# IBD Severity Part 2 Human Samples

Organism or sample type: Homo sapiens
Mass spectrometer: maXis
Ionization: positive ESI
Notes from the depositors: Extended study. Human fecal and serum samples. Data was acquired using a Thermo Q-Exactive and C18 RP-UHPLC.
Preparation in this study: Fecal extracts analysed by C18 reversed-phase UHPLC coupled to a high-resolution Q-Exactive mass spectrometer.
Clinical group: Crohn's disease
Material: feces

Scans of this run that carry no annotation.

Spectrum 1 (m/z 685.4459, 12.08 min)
strong (>30%): 216.926 226.952
medium (5-30%): 90.978 158.967 206.894 228.962 245.081 267.120 280.996 296.158 329.168 344.225 357.082 683.548

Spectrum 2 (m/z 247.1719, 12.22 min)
strong (>30%): 124.088
medium (5-30%): 83.062 107.062 125.089 148.088

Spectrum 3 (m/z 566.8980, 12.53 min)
strong (>30%): 226.953
medium (5-30%): 90.977 193.089 200.950 206.896 216.924 218.925 281.291 294.937 296.921 306.896 307.114 362.927 565.264 565.327
weak (<5%): 247.181 430.914 443.144

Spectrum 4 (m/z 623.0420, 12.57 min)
strong (>30%): 477.983 540.005 623.033
medium (5-30%): 158.963 216.925 226.953 331.956 393.973 413.974 415.972 455.987 475.991 478.989 541.001 541.021 558.013 559.021
weak (<5%): 132.991 195.102 218.925 227.925 268.991 311.006 335.186 349.962 351.981 520.001

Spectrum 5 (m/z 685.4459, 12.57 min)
strong (>30%): 216.924 218.916 226.952
medium (5-30%): 158.967 205.050 225.025 243.940 293.136 323.142 352.901 492.211 683.587

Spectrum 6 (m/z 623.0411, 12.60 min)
strong (>30%): 540.004 623.032
medium (5-30%): 158.966 200.953 216.923 226.954 331.950 393.973 413.981 415.983 455.992 475.996 477.988 541.010 557.973 558.017 559.027
weak (<5%): 90.977 186.964 218.919 235.132 241.041 291.940 354.941 371.973 391.976 396.962 621.406

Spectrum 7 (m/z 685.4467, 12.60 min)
strong (>30%): 158.967 200.955 208.891 217.926 226.953 344.866
medium (5-30%): 164.084 181.129 197.081 216.924 218.922 231.054 250.949 265.112 381.182

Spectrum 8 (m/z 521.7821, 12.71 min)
strong (>30%): 80.949 90.978 158.966 216.924 226.954 519.263 520.268
medium (5-30%): 64.977 82.945 123.044 148.985 179.070 181.085 184.891 184.977 191.029 191.068 200.954 218.921 235.135 293.137 315.192 330.846 335.185 351.177 391.212 519.338 519.377

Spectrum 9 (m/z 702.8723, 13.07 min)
strong (>30%): 226.953
medium (5-30%): 90.977 158.966 200.955 216.923 233.918 362.926 700.634
weak (<5%): 148.987 197.077 218.929 294.938 430.908

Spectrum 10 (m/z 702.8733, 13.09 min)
strong (>30%): 226.953
medium (5-30%): 90.980 158.966 200.952 206.897 216.926 218.919 294.942 362.926 430.918
weak (<5%): 296.854 332.830 498.902

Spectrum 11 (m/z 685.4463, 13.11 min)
strong (>30%): 216.923 218.921 226.952
medium (5-30%): 90.977 158.966 242.934 274.889 294.941 342.870 352.898 412.857 420.883

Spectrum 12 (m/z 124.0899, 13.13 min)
strong (>30%): 79.055 106.066 120.082 121.089
medium (5-30%): 77.040 78.039 80.054 91.041 91.053 92.052 95.053 96.048 107.073 108.078 118.065 122.096
